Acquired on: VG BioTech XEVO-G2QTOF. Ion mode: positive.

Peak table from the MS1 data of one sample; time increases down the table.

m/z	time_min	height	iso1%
524.311	9.87	1.4e2	-
449.325	9.88	7.9e2	16
549.354	9.88	7.4e2	-
523.297	9.88	3.6e2	-
457.362	9.88	3.4e2	-
277.212	9.88	2.3e2	-
557.459	9.88	2.3e2	-
542.445	9.88	2.0e2	-
267.186	9.88	1.6e2	-
423.276	9.88	1.3e2	-
511.412	9.89	2.1e2	-
224.163	9.89	1.9e2	-
497.333	9.89	1.3e2	-
279.233	9.89	2.2e2	-
530.407	9.89	2.1e2	-
188.962	9.89	1.6e2	-
556.449	9.90	3.2e2	-
523.344	9.90	3.1e2	-
277.215	9.90	2.7e2	-
284.165	9.91	2.9e2	-
139.984	9.91	2.8e2	-
190.957	9.91	1.5e2	-
267.192	9.91	1.4e2	-
140.995	9.92	1.6e2	-
285.163	9.92	1.6e2	-
523.355	9.92	3.2e2	-
523.369	9.93	2.8e2	-
297.241	9.93	1.7e2	-
431.303	9.93	1.5e2	-
133.060	9.94	1.8e2	-
101.071	9.94	1.7e2	-
439.284	9.95	4.2e2	-
163.039	9.95	3.3e2	-
186.980	9.95	3.0e2	-
158.962	9.95	1.4e2	-
109.521	9.95	1.4e2	-
484.342	9.95	6.2e2	-
477.244	9.95	4.3e2	-
522.361	9.95	3.9e2	-
539.349	9.95	3.2e2	-
